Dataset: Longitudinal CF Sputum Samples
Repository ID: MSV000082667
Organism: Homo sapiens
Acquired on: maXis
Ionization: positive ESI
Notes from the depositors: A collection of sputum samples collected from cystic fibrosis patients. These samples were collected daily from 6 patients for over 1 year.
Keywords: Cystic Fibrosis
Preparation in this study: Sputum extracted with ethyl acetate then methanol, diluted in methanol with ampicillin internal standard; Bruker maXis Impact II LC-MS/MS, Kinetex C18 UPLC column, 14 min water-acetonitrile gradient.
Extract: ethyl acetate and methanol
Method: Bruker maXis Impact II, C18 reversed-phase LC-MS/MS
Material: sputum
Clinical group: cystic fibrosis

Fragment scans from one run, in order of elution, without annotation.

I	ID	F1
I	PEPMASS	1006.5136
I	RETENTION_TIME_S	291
1006.5085;1.000
1004.9830;0.073
1004.5951;0.057
1004.5162;0.136
1004.0744;0.057
1003.9766;0.054
1003.5202;0.068
1003.0225;0.067
987.5215;0.056
980.1558;0.060
970.9756;0.048
964.8154;0.058
923.4821;0.057
923.4503;0.060
914.4772;0.052
912.7302;0.063
894.9418;0.047
874.5004;0.055
862.2748;0.067
848.3772;0.066
847.3924;0.052
833.9434;0.050
820.9234;0.053
645.2642;0.052
642.3245;0.049
622.3632;0.058
548.1102;0.049
546.2993;0.072
533.2201;0.060
431.1697;0.071
360.1934;0.048
352.0544;0.049
288.1414;0.054
287.1381;0.084
145.0536;0.051
86.0978;0.060

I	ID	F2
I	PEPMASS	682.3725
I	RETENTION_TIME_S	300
682.3766;1.000
680.3555;0.171
680.0100;0.097
678.3745;0.116
674.6804;0.146
674.3599;0.134
670.8948;0.074
670.3651;0.090
658.8177;0.085
657.7314;0.076
632.3337;0.156
626.3022;0.128
625.3015;0.134
622.1777;0.082
613.3288;0.107
521.2659;0.106
490.2769;0.104
384.2110;0.088
349.1477;0.095
337.2610;0.082
331.1388;0.092
321.1571;0.088
263.1392;0.101
217.1090;0.086
215.1409;0.078
202.0825;0.117
187.1083;0.119
174.0897;0.077
169.1345;0.096
159.0893;0.075
129.1019;0.156
120.0795;0.260
104.0528;0.077
86.0956;0.089

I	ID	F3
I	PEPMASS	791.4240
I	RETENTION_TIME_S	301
791.4243;1.000
789.7525;0.225
789.4246;0.070
789.0925;0.059
788.4395;0.080
787.8982;0.093
787.1620;0.104
786.9368;0.054
781.4224;0.060
762.1716;0.059
761.6520;0.103
751.9561;0.062
747.4089;0.061
745.1245;0.071
693.4799;0.071
685.8047;0.054
671.3815;0.056
663.6968;0.055
663.3715;0.066
654.3301;0.083
642.5794;0.060
607.5533;0.101
606.5517;0.233
605.5479;0.367
528.2902;0.056
526.2981;0.069
524.7764;0.054
506.2887;0.070
498.3000;0.060
358.1709;0.076
277.1546;0.056
245.1321;0.095
221.1173;0.099
217.1391;0.083
203.1046;0.088
141.0606;0.060

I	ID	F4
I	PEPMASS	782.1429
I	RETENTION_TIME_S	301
782.1418;1.000
778.1439;0.118
772.9377;0.150
766.4097;0.135
747.8344;0.111
716.9069;0.113
716.3923;0.120
715.3077;0.122
714.3121;0.415
691.2782;0.116
690.7817;0.123
667.3582;0.122
666.8651;0.134
631.8475;0.149
631.3448;0.218
619.2884;0.093
617.2543;0.418
615.2402;0.368
553.2199;0.101
520.2062;0.131
489.2134;0.113
488.7050;0.143
487.1772;0.314
415.1747;0.177
391.1603;0.160
373.1445;0.097
358.1366;0.110
276.1388;0.120
263.1027;0.142
258.1091;0.192
243.1086;0.505
233.1623;0.096
226.0838;0.101
156.0785;0.140
132.0777;0.097
120.0814;0.558

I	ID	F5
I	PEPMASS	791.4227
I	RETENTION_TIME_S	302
791.4218;1.000
789.7366;0.171
789.3916;0.032
782.6437;0.041
762.1442;0.037
761.9253;0.075
761.6567;0.059
761.4052;0.044
757.3923;0.053
753.3091;0.035
748.7084;0.033
740.3912;0.036
736.7676;0.035
709.3788;0.031
701.0700;0.044
671.3701;0.039
625.6966;0.051
606.5594;0.102
605.5522;0.122
587.3730;0.032
532.2744;0.033
501.2676;0.031
498.3013;0.038
455.2085;0.037
263.1024;0.032
260.1477;0.034
221.1219;0.127
187.1078;0.065
166.0866;0.033
136.0748;0.052
129.1040;0.036
120.0654;0.082

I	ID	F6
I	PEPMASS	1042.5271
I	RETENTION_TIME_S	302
1042.5314;1.000
1040.6086;0.094
1040.5087;0.109
1040.2914;0.082
1029.9393;0.077
1026.6531;0.076
1003.4901;0.103
1001.1828;0.083
985.4865;0.073
975.7249;0.112
974.4486;0.073
963.8819;0.115
937.2844;0.089
891.3842;0.117
847.0787;0.087
844.9641;0.085
835.9998;0.116
814.2612;0.079
631.3201;0.106
627.6173;0.100
626.8060;0.082
578.8037;0.073
578.4191;0.074
510.3843;0.072
507.2357;0.086
439.2057;0.090
313.1878;0.101
292.1018;0.085
287.1491;0.089
279.1275;0.127
263.1466;0.091
249.0786;0.073
240.0984;0.098
223.0990;0.073
221.1208;0.085
136.0748;0.071

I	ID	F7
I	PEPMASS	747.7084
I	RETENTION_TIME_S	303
747.7074;1.000
745.9083;0.057
742.6993;0.056
742.3763;0.075
742.0336;0.110
741.7036;0.212
741.3688;0.054
722.3843;0.046
719.8812;0.082
719.5732;0.049
717.3992;0.061
716.8915;0.070
704.3684;0.071
703.3722;0.215
660.8558;0.088
660.3608;0.079
610.6848;0.042
587.3271;0.062
579.2588;0.085
522.3128;0.047
517.3041;0.042
480.2001;0.060
463.1645;0.068
462.1738;0.066
435.1666;0.124
431.1925;0.046
333.1204;0.238
315.1127;0.068
263.1366;0.043
246.0890;0.418
229.0613;0.105
218.0942;0.059
201.0704;0.089
120.0812;0.046
104.0512;0.046

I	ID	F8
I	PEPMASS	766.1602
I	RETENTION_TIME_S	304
766.1568;1.000
762.7980;0.029
762.0506;0.036
761.4085;0.028
754.9135;0.029
747.4016;0.039
740.7863;0.028
732.1347;0.035
731.6441;0.030
729.9283;0.035
728.6996;0.028
701.4036;0.062
695.6454;0.031
692.3990;0.043
681.8297;0.028
667.5755;0.040
663.7050;0.028
658.3723;0.032
644.7938;0.041
617.8535;0.030
591.2351;0.030
464.9186;0.030
405.2101;0.028
400.1972;0.030
392.2079;0.029
267.1314;0.066
260.1504;0.037
229.1179;0.038
203.1011;0.036
173.1269;0.037
130.1036;0.033
129.1030;0.049
120.0793;0.031
104.0516;0.048

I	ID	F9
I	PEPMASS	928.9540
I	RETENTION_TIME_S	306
928.9581;1.000
926.9938;0.058
926.8578;0.037
926.4980;0.057
921.4832;0.050
906.4853;0.052
903.7142;0.054
895.4666;0.045
874.2656;0.061
867.1495;0.038
863.8995;0.055
856.2009;0.046
827.8961;0.043
820.4114;0.039
810.4968;0.038
789.9011;0.039
786.4141;0.047
779.7346;0.040
762.4334;0.040
752.9084;0.052
740.6512;0.037
645.3392;0.037
619.2833;0.056
564.3124;0.066
547.2892;0.038
539.2798;0.039
478.2216;0.041
430.2691;0.044
417.2341;0.051
400.1914;0.037
392.2025;0.037
366.1475;0.054
288.2071;0.064
281.1560;0.051
281.1232;0.038
260.1075;0.053

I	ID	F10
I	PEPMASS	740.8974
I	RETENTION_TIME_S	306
740.9019;1.000
738.8860;0.074
738.3812;0.074
733.7434;0.068
727.0143;0.073
719.3669;0.085
709.0494;0.091
708.2226;0.073
703.3639;0.069
701.7388;0.077
699.8785;0.080
678.1069;0.068
677.8755;0.083
671.4045;0.076
670.8702;0.070
666.0141;0.074
663.3727;0.089
559.7866;0.069
552.6407;0.069
498.3089;0.069
444.2351;0.068
347.1438;0.070
263.1370;0.085
245.1333;0.083
233.1627;0.085
201.0844;0.124
173.1257;0.087
163.0567;0.067
136.0742;0.171
129.1023;0.250
120.0832;0.206
86.0957;0.081

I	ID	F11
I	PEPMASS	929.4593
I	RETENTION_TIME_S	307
929.4575;1.000
927.7341;0.061
927.4987;0.118
927.1312;0.053
927.0048;0.167
926.6678;0.048
926.4963;0.110
926.3107;0.062
926.1499;0.096
922.4640;0.060
919.9239;0.052
894.4850;0.055
880.4605;0.051
863.9039;0.066
847.9739;0.052
841.4435;0.052
837.9398;0.058
836.9554;0.051
836.4706;0.062
821.9367;0.073
811.9421;0.051
772.8687;0.048
762.8851;0.057
721.3571;0.057
720.8489;0.058
688.2655;0.058
564.3037;0.050
414.2040;0.048
373.1880;0.062
345.1952;0.103
289.1663;0.081
288.1995;0.075
231.0994;0.052
201.1238;0.065
159.1027;0.052
144.0975;0.052

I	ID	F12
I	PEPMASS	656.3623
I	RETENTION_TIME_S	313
656.3593;0.429
654.3465;0.342
653.8516;0.387
653.5917;0.192
653.3546;0.243
652.8610;0.215
648.8460;0.257
646.8763;0.195
624.2979;0.243
623.8074;0.259
620.3408;0.334
584.3181;0.203
582.3343;0.229
488.9158;0.192
475.2596;0.220
474.2616;0.505
461.2389;0.243
371.2284;0.287
343.2323;0.460
342.2088;0.229
277.1635;0.345
259.1424;0.390
258.1419;1.000
244.1029;0.206
234.1315;0.311
233.1298;0.677
199.1789;0.324
169.1300;0.245
145.0571;0.354
136.0765;0.296
129.1033;0.537
120.0775;0.407
104.0545;0.204
86.0979;0.999

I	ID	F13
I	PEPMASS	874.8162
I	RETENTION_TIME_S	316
874.8134;1.000
872.9644;0.227
872.7422;0.131
872.6408;0.153
872.5242;0.187
872.4218;0.248
872.1393;0.267
871.9391;0.580
871.8740;0.297
871.6720;0.148
871.4377;0.396
871.1335;0.134
870.4797;0.142
864.4722;0.146
861.2437;0.162
824.3968;0.142
811.0715;0.136
801.4045;0.124
793.8392;0.125
767.9139;0.136
762.9175;0.129
734.4738;0.147
730.8997;0.124
666.1064;0.119
630.3178;0.122
503.2506;0.131
381.1677;0.129
357.2352;0.130
352.1646;0.127
326.1647;0.169
253.1230;0.120
246.1455;0.120
245.1308;0.155
237.1220;0.169
120.0832;0.124
118.0882;0.127

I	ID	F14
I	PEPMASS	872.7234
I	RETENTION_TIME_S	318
872.7185;1.000
869.4691;0.115
867.7203;0.110
863.7972;0.099
860.9883;0.122
860.4382;0.153
857.9971;0.097
851.9493;0.095
822.4294;0.099
811.4065;0.122
803.3713;0.097
794.6490;0.096
779.9138;0.097
779.1026;0.111
767.6571;0.151
767.4274;0.104
747.8036;0.103
733.8636;0.096
713.1127;0.111
686.8013;0.102
637.0548;0.117
617.8273;0.100
612.8417;0.099
561.3181;0.107
531.3436;0.094
389.1902;0.100
381.1746;0.123
340.3054;0.095
265.1541;0.118
237.1291;0.094
234.0892;0.099
229.1582;0.117
216.1016;0.112
187.1048;0.168
136.0624;0.098
132.1038;0.121

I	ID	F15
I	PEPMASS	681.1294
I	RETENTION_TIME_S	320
677.5889;0.094
672.3752;0.108
650.8140;0.100
645.3608;0.182
623.6218;0.092
621.1400;0.101
602.3416;0.112
590.3476;0.105
580.2414;0.091
574.3389;0.132
573.3387;0.287
497.2481;0.107
460.2472;0.239
452.1816;0.115
372.2339;0.105
371.2254;0.331
363.2409;0.091
357.1767;0.108
343.2355;0.269
259.1477;0.298
258.1447;1.000
230.1527;0.116
217.1392;0.108
185.1605;0.160
183.0794;0.102
145.0613;0.141
110.0713;0.194
86.0973;0.431

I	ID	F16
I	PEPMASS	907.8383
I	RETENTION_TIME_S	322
907.8433;1.000
905.8985;0.064
905.4501;0.068
904.9666;0.058
904.9327;0.047
902.1783;0.046
889.0524;0.073
881.4741;0.048
870.3906;0.049
869.4761;0.068
865.6666;0.048
851.4694;0.052
818.4309;0.047
791.1802;0.050
779.5707;0.052
769.3813;0.052
753.7453;0.053
733.1898;0.059
698.8820;0.054
662.5917;0.048
641.1005;0.059
628.5414;0.047
611.6251;0.052
606.5710;0.055
574.2866;0.061
554.7604;0.046
386.7378;0.047
285.1437;0.047
250.1125;0.045
249.1264;0.095
242.1561;0.052
239.0923;0.047
215.1405;0.064
160.0756;0.052
150.0559;0.054
86.0975;0.110

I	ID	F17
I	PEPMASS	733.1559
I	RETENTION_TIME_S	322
733.1559;1.000
729.4036;0.084
729.1428;0.111
728.8969;0.230
722.3116;0.081
719.3985;0.077
718.7547;0.071
717.9122;0.111
716.3736;0.101
714.8812;0.103
712.6928;0.080
695.3901;0.069
665.0052;0.093
661.3442;0.070
630.3412;0.069
628.8632;0.071
628.5913;0.115
628.1183;0.082
545.3250;0.067
467.7484;0.082
430.1539;0.080
429.1771;0.080
383.1758;0.068
364.1602;0.074
339.2369;0.068
249.1570;0.095
244.1068;0.092
228.1360;0.090
201.0804;0.111
175.0979;0.110
160.0946;0.095
136.0773;0.079
129.1020;0.109
121.0857;0.093
120.0774;0.067
87.0990;0.081

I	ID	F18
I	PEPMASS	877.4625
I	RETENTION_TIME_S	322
848.3866;0.269
793.4464;0.353
787.9167;0.135
787.4127;0.141
786.9248;0.217
779.9080;0.159
778.9148;0.240
778.4160;1.000
777.9186;0.697
777.3746;0.167
731.3874;0.227
730.8992;0.171
721.8628;0.280
721.3837;0.213
687.3678;0.151
686.8648;0.244
679.2839;0.166
678.2917;0.157
665.3815;0.117
660.2664;0.143
631.3396;0.140
630.8264;0.384
630.3218;0.194
594.3546;0.236
580.8013;0.117
515.2336;0.205
495.2791;0.241
484.3104;0.120
384.1863;0.213
382.1929;0.384
296.1979;0.306
295.1625;0.296
216.0968;0.145
188.1026;0.157
182.0796;0.264
86.0962;0.218

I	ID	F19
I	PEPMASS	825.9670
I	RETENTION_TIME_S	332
825.9696;1.000
823.0998;0.080
817.9608;0.078
780.3826;0.133
779.3682;0.333
768.4261;0.088
767.4200;0.169
762.3552;0.093
761.4872;0.082
760.4802;0.126
759.4758;0.396
753.9186;0.071
738.9183;0.119
673.9065;0.090
673.3912;0.124
667.2922;0.068
666.2891;0.216
648.3925;0.078
647.3857;0.192
646.3976;0.368
609.3621;0.084
548.3289;0.160
547.3254;0.385
520.2206;0.098
519.2144;0.152
518.2547;0.080
502.1929;0.068
439.3147;0.071
435.2452;0.314
434.2426;0.717
390.1776;0.173
306.1516;0.191
262.1211;0.089
242.1824;0.074
234.1219;0.228
120.0827;0.105

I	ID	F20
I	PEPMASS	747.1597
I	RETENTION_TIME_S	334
747.1637;0.058
744.4106;0.069
744.1602;0.091
743.9160;0.209
743.6640;0.099
742.9003;0.054
742.6689;0.070
740.9102;0.056
724.3635;0.078
701.8825;0.086
606.5600;0.109
605.5522;0.192
603.5352;0.063
534.2881;0.066
525.2697;0.058
371.2311;0.186
343.2361;0.074
284.1331;0.123
283.1293;1.000
259.1486;0.068
258.1437;0.532
237.1243;0.059
201.1252;0.055
199.1838;0.074
184.0719;0.263
183.0866;0.100
182.0816;0.900
166.0593;0.058
165.0544;0.351
136.0773;0.185
129.1013;0.122
86.0961;0.178

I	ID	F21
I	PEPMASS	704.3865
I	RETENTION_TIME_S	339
704.3851;1.000
702.0894;0.040
701.3326;0.042
697.6303;0.040
682.8438;0.044
673.3473;0.039
672.3498;0.095
671.3629;0.088
666.3611;0.038
665.0947;0.064
641.2958;0.039
628.0199;0.038
621.3615;0.046
563.5296;0.081
561.5266;0.057
486.2692;0.044
467.2816;0.042
466.7798;0.088
466.2747;0.128
459.2563;0.040
423.2104;0.038
355.2504;0.038
340.2915;0.065
339.2838;0.095
279.1095;0.044
245.1344;0.070
242.1466;0.050
233.1677;0.038
217.1303;0.040
215.1426;0.075
185.0749;0.057
184.0724;0.686
172.1148;0.050
129.1066;0.068
120.0806;0.063
84.0456;0.040

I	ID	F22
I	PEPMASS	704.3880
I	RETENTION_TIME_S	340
704.3879;0.978
702.6404;0.050
701.7004;0.048
701.1769;0.051
699.5743;0.066
699.3590;0.058
697.3727;0.062
690.3860;0.049
685.1533;0.052
683.3829;0.075
678.0593;0.057
672.3604;0.059
671.4025;0.104
671.3484;0.048
648.9858;0.054
648.7321;0.074
647.0298;0.063
615.3549;0.048
587.7378;0.057
565.5549;0.065
557.3350;0.061
488.9021;0.051
466.7767;0.077
466.2769;0.145
441.2499;0.048
425.3260;0.055
394.7354;0.052
383.2732;0.049
340.3009;0.048
339.2885;0.107
270.1957;0.053
252.1695;0.050
241.1330;0.048
217.1392;0.080
184.0728;1.000
137.0635;0.050

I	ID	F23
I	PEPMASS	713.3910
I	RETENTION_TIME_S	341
701.3878;0.197
701.1277;0.342
700.8832;0.621
700.3816;0.413
669.3546;0.148
644.8444;0.240
644.3564;0.215
643.8408;0.273
643.6981;0.149
579.3209;0.273
560.3074;0.202
522.7764;0.188
518.7920;0.165
518.2990;0.282
490.3014;0.180
484.2841;0.195
462.2509;0.289
420.2296;0.193
419.2255;0.156
406.1945;0.253
388.1954;0.171
355.2346;0.323
348.1916;0.369
278.1591;0.188
277.1528;0.994
250.1596;0.173
249.1603;0.722
243.1325;0.201
242.1512;0.436
215.1376;0.245
201.0863;0.283
137.0725;0.213
136.0738;1.000
120.0809;0.244
102.0574;0.223
86.0977;0.270

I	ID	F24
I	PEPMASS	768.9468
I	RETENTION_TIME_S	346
768.9462;1.000
764.9442;0.253
762.4153;0.332
747.4107;0.232
723.4227;0.236
712.5543;0.303
702.3605;0.215
682.7980;0.250
659.5722;0.278
657.3427;0.276
649.8875;0.497
630.5497;0.290
629.3448;0.219
627.5386;0.230
620.3826;0.296
619.3881;0.542
590.3162;0.223
584.3844;0.225
517.2803;0.378
516.2899;0.273
498.2797;0.440
488.2822;0.511
404.2094;0.313
403.2815;0.217
403.1978;0.513
393.2269;0.805
327.2075;0.380
284.2070;0.238
272.1601;0.607
253.1501;0.223
249.0718;0.215
215.1388;0.935
187.1460;0.513
184.0726;0.542
136.0751;0.269
86.0979;0.217

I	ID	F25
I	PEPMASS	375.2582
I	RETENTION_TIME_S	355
361.0198;0.352
357.2273;0.396
356.2331;0.324
303.2081;0.654
297.1980;0.324
285.2048;0.877
268.1785;0.670
261.1084;0.418
256.1352;0.465
246.0057;0.314
241.1709;0.362
231.2220;0.340
221.0363;0.289
209.1249;0.399
209.0042;0.349
206.1272;0.305
185.1023;0.755
169.0947;0.292
161.1295;0.695
157.1085;1.000
155.1096;0.365
137.1315;0.374
136.1185;0.302
129.1017;0.557
121.1004;0.984
113.0711;0.340
111.0491;0.443
109.1017;0.289
101.1087;0.289
96.0913;0.311
95.0867;0.830
86.1014;0.437
84.0825;0.594
81.0907;0.390
81.0714;0.393
77.0381;0.358

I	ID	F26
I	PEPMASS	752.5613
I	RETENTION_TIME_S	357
752.5592;0.220
750.5356;0.098
749.6192;0.128
749.5053;0.202
739.9063;0.106
710.6885;0.127
699.5632;0.097
684.9175;0.125
668.8565;0.112
644.3947;0.124
641.3472;0.118
632.6251;0.100
612.5390;0.130
611.5298;0.125
607.5628;0.097
546.7766;0.092
462.2100;0.100
447.1360;0.093
437.1898;0.109
393.2891;0.097
392.2987;0.420
389.3095;0.377
364.2673;0.097
362.2824;0.245
361.2721;1.000
356.6989;0.170
345.2205;0.104
297.1437;0.138
284.1981;0.139
262.1693;0.103
249.1599;0.114
215.1352;0.099
184.0715;0.214
177.0978;0.097
136.0822;0.096
91.0585;0.096

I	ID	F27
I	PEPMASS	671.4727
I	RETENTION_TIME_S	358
671.4722;0.585
654.4794;0.029
653.4634;0.038
567.4323;0.165
566.4313;0.376
549.4172;0.056
548.4182;0.087
539.4431;0.024
538.4359;0.121
454.3496;0.025
453.3467;0.159
436.3372;0.026
435.3337;0.128
404.2519;0.073
356.2375;0.025
348.2328;0.024
347.2305;0.081
309.1662;0.027
299.2080;0.037
294.2809;0.021
281.1977;0.021
270.1785;0.023
268.2275;0.051
264.2684;0.058
243.1469;0.094
219.1315;0.024
187.1254;0.157
186.1243;1.000
186.0872;0.025
184.0759;0.065
138.0556;0.035
130.1066;0.059
129.1027;0.939
86.0969;0.034
85.0868;0.025
84.0802;0.043

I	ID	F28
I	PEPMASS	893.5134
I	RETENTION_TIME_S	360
891.9885;0.064
891.0375;0.083
885.5233;0.067
881.8256;0.068
870.9617;0.070
869.5092;0.068
868.5301;0.210
859.0130;0.065
849.4783;0.094
848.9902;0.099
838.1040;0.109
793.4013;0.065
760.8983;0.103
741.0326;0.066
712.4989;0.063
692.2621;0.064
641.3924;0.111
640.3685;0.066
639.5330;0.064
636.3349;0.069
634.8996;0.064
631.5627;0.109
630.5514;0.083
629.5425;0.204
625.3494;0.066
600.3450;0.068
534.8226;0.079
485.2643;0.077
470.2621;0.088
434.1553;0.074
428.2445;0.062
404.1626;0.068
357.1714;0.102
337.1785;0.081
229.1550;1.000
86.0963;0.070

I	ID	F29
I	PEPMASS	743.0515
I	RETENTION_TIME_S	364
741.4072;0.073
734.8467;0.093
720.4043;0.078
682.4221;0.080
678.8369;0.078
669.3792;0.080
667.4090;0.070
657.3396;0.073
654.3687;0.074
647.3256;0.070
645.3027;0.084
606.5501;0.070
605.5479;0.515
604.8022;0.089
604.5467;0.125
603.5319;0.374
556.2729;0.070
536.2402;0.090
508.2646;0.097
439.1920;0.088
438.1959;0.078
437.1899;0.267
403.1879;0.100
386.1671;0.094
339.2012;0.076
332.1481;0.072
327.1817;0.082
314.1447;0.082
302.1295;0.075
296.1108;0.072
283.1335;0.070
267.1129;0.137
184.0741;1.000
136.0776;0.076
129.1051;0.097
102.0558;0.072

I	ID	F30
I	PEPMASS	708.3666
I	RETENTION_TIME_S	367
657.0502;0.042
608.2687;0.043
538.3615;0.045
537.3583;0.043
490.2371;0.046
453.1625;0.060
441.1514;0.048
439.2007;0.060
438.2987;0.162
438.1949;0.227
437.1921;1.000
337.2556;0.044
324.0694;0.084
306.0617;0.044
293.1333;0.048
291.2020;0.041
280.0380;0.088
278.0622;0.047
272.1374;0.065
271.1513;0.047
270.1415;0.065
269.2293;0.071
268.2291;0.142
249.1576;0.089
240.2272;0.053
224.1393;0.092
223.0217;0.123
221.1108;0.043
219.1302;0.067
211.2062;0.057
201.1218;0.043
184.0732;0.269
171.0751;0.054
145.0958;0.064
120.0788;0.044
115.0844;0.055

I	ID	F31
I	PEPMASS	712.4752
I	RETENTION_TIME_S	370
439.1986;0.020
438.1905;0.056
437.1886;0.195
298.2715;0.039
282.2719;0.025
281.2650;0.166
280.2607;1.000
250.2516;0.035
136.0754;0.029
119.0856;0.024

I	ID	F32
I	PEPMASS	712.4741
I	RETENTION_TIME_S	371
694.2746;0.083
667.2881;0.046
657.2946;0.041
636.3127;0.044
613.6619;0.046
578.2783;0.059
554.0250;0.041
546.2686;0.047
534.2126;0.041
473.2067;0.045
463.5688;0.054
450.0909;0.044
438.1926;0.203
437.1927;0.454
427.7480;0.046
391.2251;0.042
367.1920;0.047
353.1957;0.045
337.2737;0.110
334.2223;0.049
310.2114;0.046
302.1286;0.048
299.3059;0.041
295.1529;0.055
282.2649;0.041
281.2659;0.176
280.2625;1.000
263.2554;0.059
263.1400;0.041
262.2459;0.046
213.0831;0.047
209.0818;0.051
187.1997;0.056
145.0620;0.052
126.0519;0.040
120.0900;0.101

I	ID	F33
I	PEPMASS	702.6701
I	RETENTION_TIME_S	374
670.3154;0.028
669.3101;0.040
660.3165;0.041
659.3135;0.054
561.5204;0.029
512.2460;0.035
437.1978;0.025
387.2008;0.020
386.1865;0.058
364.2573;0.056
358.1919;0.046
340.2928;0.039
339.2879;0.120
273.1060;0.055
255.0926;0.070
243.1349;0.022
185.0757;0.049
184.0731;1.000

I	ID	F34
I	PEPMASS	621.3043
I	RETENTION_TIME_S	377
530.2763;0.066
490.5074;0.057
437.1868;0.103
427.2055;0.074
362.2778;0.232
361.2722;1.000
348.0811;0.055
283.0251;0.062
282.0418;0.054
269.2264;0.074
269.0799;0.050
268.2675;0.085
261.0376;0.056
226.1262;0.056
221.0783;0.055
216.1535;0.062
213.1662;0.080
210.1010;0.054
203.1758;0.129
187.1444;0.062
185.1307;0.088
171.1092;0.069
163.1057;0.051
147.1147;0.096
137.1487;0.050
133.0997;0.070
129.1029;0.127
127.0752;0.079
123.1126;0.073
120.0770;0.072
119.1273;0.052
109.1001;0.129
106.0748;0.059
105.0723;0.099
104.1166;0.059
93.0695;0.050

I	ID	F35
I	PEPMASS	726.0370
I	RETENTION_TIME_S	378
726.0468;0.108
687.3973;0.132
672.3663;0.108
647.3159;0.105
596.2656;0.123
589.5576;0.104
588.5292;0.184
587.5372;0.359
585.5298;0.107
496.2443;0.178
465.6949;0.098
437.1910;0.247
392.2878;0.410
390.2733;0.205
370.2121;0.117
369.1658;0.136
364.2927;0.114
348.1929;0.130
341.2172;0.130
339.2879;0.352
338.2861;0.102
338.1605;0.102
337.2766;1.000
321.1638;0.100
310.1375;0.102
308.2943;0.099
277.1564;0.167
250.1573;0.141
249.1657;0.185
223.0898;0.136
209.0831;0.103
184.0719;0.386
159.0923;0.122
136.0739;0.144
107.0839;0.102
86.0982;0.129

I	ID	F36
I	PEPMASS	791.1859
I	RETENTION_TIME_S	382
789.6168;0.086
788.6142;0.164
607.5566;0.106
606.5505;0.549
605.5470;1.000
604.5364;0.060
603.5377;0.092
359.1736;0.022
358.1710;0.092
341.1477;0.034
259.1022;0.025
184.0733;0.236

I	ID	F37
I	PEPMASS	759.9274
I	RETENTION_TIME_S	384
757.2270;0.082
736.8043;0.089
705.2299;0.126
669.8702;0.086
657.2279;0.156
620.6118;0.207
619.5980;0.467
617.5828;0.277
616.5718;0.190
615.5675;0.186
579.5148;0.090
577.5167;0.256
576.4981;0.125
555.7828;0.086
520.5049;0.415
446.3312;0.093
437.1866;0.196
420.3219;0.125
367.3167;0.200
367.1392;0.090
366.1357;0.650
342.2068;0.090
340.2847;0.184
339.2901;0.318
337.2663;0.107
292.0995;0.306
275.0957;0.218
274.0913;0.272
264.2728;0.102
236.1064;0.086
204.0870;0.435
184.0718;1.000
181.0395;0.085
168.0882;0.090
138.0502;0.086
125.0004;0.087

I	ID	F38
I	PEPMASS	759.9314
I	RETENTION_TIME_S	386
756.4050;0.122
717.3769;0.098
714.3813;0.106
695.6494;0.095
694.7570;0.097
674.8325;0.130
660.3663;0.103
651.6185;0.108
624.6097;0.112
620.6141;0.103
619.5861;0.304
617.5929;0.163
615.5431;0.114
578.5008;0.117
577.5187;0.372
521.5023;0.268
520.4972;0.377
514.2344;0.102
502.4865;0.207
472.3084;0.111
368.1425;0.107
366.1402;0.711
365.2823;0.103
339.2793;0.335
337.2659;0.413
308.2897;0.158
292.0997;0.295
274.0890;0.536
265.2487;0.110
256.0741;0.193
238.0600;0.095
204.0835;0.398
185.0750;0.119
184.0714;1.000
168.0598;0.136
167.0258;0.099

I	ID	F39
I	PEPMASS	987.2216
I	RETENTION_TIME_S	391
987.2161;0.109
984.4870;0.060
981.8909;0.047
979.5942;0.044
962.4467;0.035
922.0128;0.043
909.8147;0.051
875.5101;0.037
824.0422;0.033
821.4102;0.031
808.1272;0.035
790.5724;0.032
789.4529;0.030
785.9551;0.041
674.3796;0.040
650.8193;0.035
603.5347;0.035
585.3370;0.036
573.2628;0.034
474.2959;0.044
472.2729;0.032
471.2658;0.070
414.2195;0.031
366.1387;0.070
359.1755;0.163
358.2708;0.037
358.1713;1.000
342.1736;0.029
341.1409;0.049
314.1311;0.030
230.1249;0.038
197.0794;0.033
168.0604;0.042
165.0187;0.042
148.0796;0.029
143.1423;0.034

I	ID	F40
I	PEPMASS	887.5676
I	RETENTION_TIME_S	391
887.5574;0.059
885.5389;0.073
881.5074;0.057
872.8252;0.052
812.8958;0.053
789.8826;0.057
730.9055;0.063
673.3791;0.055
630.5464;0.163
629.5453;0.668
628.5323;0.292
627.5359;1.000
607.5546;0.070
606.5536;0.059
605.5505;0.064
603.5277;0.067
600.7657;0.053
537.2386;0.053
478.2945;0.065
471.7677;0.052
429.3383;0.054
419.1828;0.053
376.1431;0.056
342.3020;0.081
341.3630;0.100
341.3029;0.198
283.0173;0.187
217.1994;0.061
215.1475;0.063
211.1335;0.064
184.0742;0.137
177.1584;0.058
163.1528;0.054
157.0595;0.073
109.8625;0.056
79.0535;0.084
